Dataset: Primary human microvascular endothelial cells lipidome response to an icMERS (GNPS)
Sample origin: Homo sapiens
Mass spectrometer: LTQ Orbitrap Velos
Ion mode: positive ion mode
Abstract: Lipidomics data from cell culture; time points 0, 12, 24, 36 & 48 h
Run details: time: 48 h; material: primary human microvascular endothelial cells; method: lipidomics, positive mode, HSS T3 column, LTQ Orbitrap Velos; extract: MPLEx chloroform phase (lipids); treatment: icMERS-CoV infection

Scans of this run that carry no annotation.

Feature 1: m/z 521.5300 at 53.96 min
mass/charge;Intensity
109.1062;112
111.1044;105
123.0864;177
125.0950;153
127.1243;26
137.1059;135
139.1229;106
151.1452;258
153.1309;78
165.1796;137
179.1357;103
191.1783;59
193.1715;273
221.2518;36
225.2607;20
235.2265;34
249.3017;27
275.3185;40
277.3254;33
284.3418;169
291.3171;20
333.4088;20
359.4302;34
361.4016;29
393.4747;24
443.5335;31
446.4879;39
447.4345;92
459.5139;33
461.5017;46
465.3984;46
474.5581;21
485.5299;251
502.5241;241
503.5247;1000
504.4591;167

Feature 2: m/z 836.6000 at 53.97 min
mass/charge;Intensity
184.0658;605
185.0461;112
186.1385;28
651.5955;1000
677.5858;23
678.5489;33
749.7365;33

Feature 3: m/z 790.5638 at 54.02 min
mass/charge;Intensity
184.0846;110
605.5833;1000
606.2975;21
649.5300;395

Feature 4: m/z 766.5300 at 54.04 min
mass/charge;Intensity
95.0851;31
109.1008;22
119.0853;28
133.1010;23
184.0730;752
203.1790;48
265.2517;37
330.2781;27
339.2884;317
625.5170;1000

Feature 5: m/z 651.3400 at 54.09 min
mass/charge;Intensity
277.2150;47
295.2451;422
321.9883;671
539.3466;24
593.5394;20
594.4412;47
595.3712;364
606.1874;20
631.6866;20
632.8113;71
634.1816;1000

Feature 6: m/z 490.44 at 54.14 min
mass/charge;Intensity
99.0785;39
123.1336;33
128.1011;35
161.1697;30
179.1776;24
180.1854;24
183.1270;47
191.1949;25
215.1858;39
220.2263;31
251.2826;32
252.2590;58
265.2625;26
266.2167;28
290.3098;48
307.3254;45
310.3395;31
322.3864;32
331.1360;37
332.1439;31
336.3539;25
346.2447;29
348.3618;59
350.3068;35
377.3813;24
430.4398;34
432.4936;101
434.5340;141
435.3509;37
442.3783;43
444.4980;62
445.4589;32
454.6887;41
455.3485;38
472.5364;1000
473.5683;495

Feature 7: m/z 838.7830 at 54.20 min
mass/charge;Intensity
91.0537;30
95.0851;31
109.1011;27
112.9657;21
119.0853;38
120.9653;31
124.9998;50
147.1130;29
161.8633;22
178.8225;20
184.0730;1000
185.0765;93
186.0773;106
196.9358;27
203.9742;22
205.1946;25
207.9979;94
283.2633;61
326.0324;21
338.8248;20
341.2998;73
354.2938;28
428.0773;20
615.0955;23
631.5703;33
653.5479;306
677.3656;27

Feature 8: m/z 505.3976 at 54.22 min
mass/charge;Intensity
123.0683;83
137.1232;47
147.0900;21
151.1870;25
165.1646;97
179.1718;25
183.1434;55
193.1579;37
221.1790;28
235.1165;59
239.2701;47
291.2973;34
323.3871;27
326.3450;181
347.3405;27
361.2415;20
363.3130;24
379.4164;41
393.4290;34
403.4846;26
405.4663;36
407.4900;31
417.3056;22
421.3530;27
431.4218;25
445.4445;34
447.4962;60
449.3307;255
459.4836;59
461.1630;24
469.5194;49
487.5001;1000
488.4997;52

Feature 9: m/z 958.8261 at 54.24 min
mass/charge;Intensity
227.2410;230
255.2500;155
281.3383;69
283.2841;91
287.0368;89
290.2332;71
307.3453;431
308.3151;190
323.3049;80
351.3921;85
354.0603;102
368.4519;180
376.7907;84
430.7491;94
509.3416;73
591.4965;163
744.9162;79
748.7379;72
773.8893;70
784.5557;98
812.5960;84
831.1348;112
847.9377;85
856.6703;86
861.4543;70
881.8136;131
884.5184;122
900.2537;283
922.5286;87
923.7890;249
924.8262;278
928.7169;146
933.2907;196
940.9565;1000
941.7770;286
942.7342;137

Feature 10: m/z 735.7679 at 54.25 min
mass/charge;Intensity
184.0729;769
185.0763;47
186.0778;35
368.3877;1000
369.3911;958
387.2879;26

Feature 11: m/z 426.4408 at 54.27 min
mass/charge;Intensity
95.0850;121
99.9060;101
101.8536;92
102.0909;297
179.0008;268
194.9955;603
197.0105;152
210.9915;275
247.0626;388
261.0789;240
261.8989;125
263.0583;516
265.0740;470
275.8552;107
279.0530;203
279.0891;256
281.0655;174
296.3297;230
300.3258;699
375.3882;130
396.4187;1000
408.4198;458

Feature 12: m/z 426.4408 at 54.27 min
mass/charge;Intensity
102.0381;59
109.1007;51
179.0234;311
195.0824;123
247.1688;242
259.2583;599
261.0178;461
263.1105;115
265.2130;54
268.3084;48
272.3394;101
277.1395;81
279.1895;67
282.2868;72
298.3711;42
300.3518;257
310.3513;53
314.3659;43
323.2897;43
326.3775;63
328.6586;139
329.3316;184
338.3931;87
345.0551;57
347.3926;43
353.4202;87
366.4438;177
370.4384;407
371.4168;137
373.3837;56
380.4251;76
382.8158;51
384.3903;130
391.4405;124
398.4612;134
408.4905;1000

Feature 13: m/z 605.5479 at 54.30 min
mass/charge;Intensity
135.1644;57
137.1289;44
149.1255;51
151.1436;45
153.1632;31
163.1257;36
165.2137;41
247.2379;144
249.0913;69
265.2304;706
266.2530;43
267.2342;273
321.3693;122
323.3407;34
341.4026;33
493.3796;40
531.4940;129
545.6082;43
547.4691;38
549.3400;1000
550.3288;44
559.6581;27
569.5662;50
586.6856;47
587.5971;357
588.5386;55

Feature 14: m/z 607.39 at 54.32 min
mass/charge;Intensity
383.1398;42
439.2022;419
495.2645;1000
551.3278;473
607.3901;82

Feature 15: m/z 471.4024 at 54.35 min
mass/charge;Intensity
89.0092;35
113.0866;49
134.9689;398
201.1791;52
247.0623;299
358.1105;48
359.2553;1000
359.9247;25

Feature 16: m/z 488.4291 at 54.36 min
mass/charge;Intensity
151.1250;38
159.1648;68
165.1587;23
191.2164;23
232.2130;25
250.2520;114
281.1507;30
302.2309;24
362.3881;121
365.3982;25
375.7098;22
376.3665;23
411.2069;31
432.4988;105
442.2719;39
470.6719;211
471.4901;1000
474.2569;23

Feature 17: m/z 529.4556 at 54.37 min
mass/charge;Intensity
149.1332;21
179.1962;20
189.1766;47
217.0984;142
235.2829;26
412.4864;99
466.5161;55
471.4911;25
473.4070;63
483.5608;71
493.5706;88
511.5260;1000

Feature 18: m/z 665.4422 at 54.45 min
mass/charge;Intensity
309.2834;93
371.0082;1000
553.2852;24
608.5513;36
609.4344;200
647.5792;56
648.6225;41

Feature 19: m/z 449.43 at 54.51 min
mass/charge;Intensity
123.0889;82
137.1034;112
141.1502;116
151.1449;124
165.1187;85
169.1254;122
179.1688;93
183.0880;104
193.2153;89
197.1439;131
207.2120;89
211.2586;129
221.1864;86
225.2006;209
235.1854;70
239.2230;190
249.2550;72
253.1891;209
263.3117;90
267.2499;249
281.2296;306
290.1762;73
291.2128;156
295.2612;229
305.2362;68
309.2851;347
323.3033;297
337.2849;208
351.3279;226
365.3022;300
375.4335;80
379.3712;174
393.3529;166
403.4420;163
413.4136;90
431.4317;1000

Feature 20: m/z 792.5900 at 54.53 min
mass/charge;Intensity
184.0408;514
185.0608;26
605.6349;44
606.6570;62
607.6101;310
651.6014;1000

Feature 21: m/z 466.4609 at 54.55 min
mass/charge;Intensity
312.3429;24
340.4126;32
408.4843;23
420.4547;70
421.4778;49
424.4862;30
430.4901;49
448.5359;464
449.4880;1000

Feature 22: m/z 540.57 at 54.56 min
mass/charge;Intensity
268.3141;76
312.3559;102
504.5927;76
505.4923;119
522.6357;1000
523.5829;489

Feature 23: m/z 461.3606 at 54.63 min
mass/charge;Intensity
85.1084;413
99.1279;470
113.1469;73
141.1349;844
149.0228;134
155.1020;652
166.9974;42
177.1928;25
191.2195;42
289.1003;1000
303.0946;835
307.1472;438
321.2510;294
335.3741;24
401.4282;20
403.4968;52
405.3622;55
442.4455;31
443.4451;340

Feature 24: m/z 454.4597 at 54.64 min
mass/charge;Intensity
95.0860;41
96.9326;23
97.1004;43
100.0749;85
111.1162;56
114.0909;449
123.1163;82
125.0966;25
132.9157;26
140.8979;23
173.0969;26
191.1780;30
224.0529;20
267.7347;25
298.3095;106
324.3630;53
336.3613;461
338.3756;77
352.3933;313
354.3727;157
380.4232;175
394.4031;1000
398.3969;145
399.1351;82
406.4375;53
424.4486;231
436.4479;147
454.4563;434

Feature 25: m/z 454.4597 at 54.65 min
mass/charge;Intensity
123.1290;86
167.1797;115
297.2104;29
338.3753;50
368.3947;24
380.4693;91
384.4065;51
394.4178;796
395.1692;32
396.3784;38
398.4327;110
399.2078;24
401.3956;92
408.2506;21
419.3907;1000
424.5205;124
436.4375;249
437.4103;523

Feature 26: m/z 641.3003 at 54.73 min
mass/charge;Intensity
267.2624;256
309.2860;395
340.0139;125
419.1457;23
420.2418;56
421.2848;45
528.2580;36
529.3509;83
583.6578;38
584.4967;237
585.3774;1000
586.2731;20
622.5685;113
624.0146;720

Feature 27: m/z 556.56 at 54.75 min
mass/charge;Intensity
200.2006;10
214.2164;10
228.2315;15
242.2474;17
256.2630;24
268.2992;119
270.2784;16
271.2864;48
284.2943;28
296.3304;61
299.3174;31
310.3098;9
328.3195;10
366.4092;14
380.4240;25
394.4401;19
398.3981;13
408.4553;26
410.4344;9
412.4141;36
422.4708;20
426.4295;50
436.4862;24
440.4448;65
450.5022;18
454.4603;88
464.5170;17
468.4762;90
478.5340;23
482.4916;87
496.5078;81
510.5230;71
522.5595;15
524.5381;13
538.5554;110
556.5643;1000

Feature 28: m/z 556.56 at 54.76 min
mass/charge;Intensity
214.2253;21
228.2272;25
256.2978;66
268.3232;250
270.3054;44
271.3119;60
284.3033;90
296.3565;163
299.3150;49
328.3287;23
394.4807;53
398.4767;26
412.4574;81
426.5005;105
440.5103;129
452.5134;37
454.5181;160
466.6605;38
482.5578;177
494.5982;56
496.5507;190
510.5985;177
520.6176;49
522.7028;20
538.5963;1000
539.6877;58

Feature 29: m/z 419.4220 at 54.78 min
mass/charge;Intensity
95.0849;173
97.0643;114
97.1006;175
99.0799;21
107.0850;101
109.1008;349
110.0596;33
111.0800;52
111.1164;159
113.0955;21
121.1007;198
123.1164;415
124.0753;65
125.0957;170
125.1320;78
135.1166;96
137.1321;196
139.1113;75
149.0227;57
149.1320;221
151.1478;106
153.1271;23
163.1475;61
165.1634;43
167.1427;242
177.1631;69
179.1780;26
181.1582;41
191.1788;168
193.1943;21
205.1943;51
209.1901;27
223.2043;26
400.3914;26
401.4144;65
419.4265;1000

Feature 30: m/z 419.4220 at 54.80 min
mass/charge;Intensity
95.0799;64
107.0457;39
109.0986;126
111.1363;81
113.0856;42
121.1247;76
123.0924;176
125.0914;100
135.0846;34
137.1093;73
139.1116;35
149.0883;126
151.1949;61
163.1363;46
165.1107;42
167.1296;301
177.1406;78
179.1097;48
181.1605;24
191.1836;277
207.2636;29
209.1745;48
219.2675;32
233.2558;92
261.1369;45
275.1319;143
279.2545;43
289.2104;46
293.2238;75
335.3053;24
345.3670;32
363.2070;149
401.4091;1000
402.3209;38
419.4221;307

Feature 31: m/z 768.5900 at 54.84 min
mass/charge;Intensity
184.0382;1000
185.0397;194
186.0260;59
526.3871;30
527.3636;75
528.3585;40
585.5698;29
626.5784;23
627.5663;135
709.5200;192

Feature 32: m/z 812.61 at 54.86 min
mass/charge;Intensity
184.0776;1000
185.0303;211
186.0026;44
207.9498;97
605.6149;84
627.5505;61
714.6089;59
725.5116;115

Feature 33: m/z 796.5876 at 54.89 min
mass/charge;Intensity
184.0571;1000
655.6714;154
736.5847;103
737.5530;62
749.6767;35
778.7128;28

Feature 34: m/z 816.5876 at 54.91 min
mass/charge;Intensity
184.0263;437
368.3829;42
550.3560;75
629.6167;25
630.7326;44
631.6118;1000
675.5155;173
757.5651;39

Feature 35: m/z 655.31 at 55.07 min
mass/charge;Intensity
263.2666;49
281.2618;570
296.3282;21
339.9615;211
341.4172;25
369.4229;57
371.3611;26
543.2936;22
581.6184;25
599.4198;90
610.5585;33
636.0737;21
636.8539;197
638.1113;1000

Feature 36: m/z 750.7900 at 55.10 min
mass/charge;Intensity
266.2014;42
267.3199;36
361.2754;21
362.2123;52
364.2420;830
365.2750;1000
366.2804;549
368.4007;84
369.4142;55
382.4138;625
383.4066;609
385.2509;190
386.2546;372
387.2495;364
389.4020;23
390.2558;97
393.3349;49
565.4792;58
607.4255;53
609.4998;304
732.5677;457
733.4944;29

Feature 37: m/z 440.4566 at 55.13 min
mass/charge;Intensity
328.2896;25
366.4154;81
383.1104;59
384.1725;281
385.1699;29
422.4331;1000
423.4923;49

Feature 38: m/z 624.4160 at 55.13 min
mass/charge;Intensity
104.1068;48
107.1439;29
117.9016;25
252.0835;25
255.2327;93
282.2762;36
321.0733;28
326.3036;71
326.3872;27
334.3448;28
340.3213;30
372.7311;24
372.7507;24
400.1414;34
455.1962;105
456.2008;230
511.2596;287
512.2632;1000
563.5416;49
567.3204;111
568.3253;946
588.0504;26
588.6113;33

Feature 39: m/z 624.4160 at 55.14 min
mass/charge;Intensity
326.3952;33
511.2729;28
512.2679;89
561.4655;26
563.6486;35
566.8505;56
567.6204;184
568.4070;1000
569.4534;90
589.5836;77
605.7540;38
606.6468;219
607.5145;308

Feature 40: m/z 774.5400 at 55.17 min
mass/charge;Intensity
124.9992;21
184.0728;1000
185.0764;222
186.0771;83
385.2730;115
390.2752;27
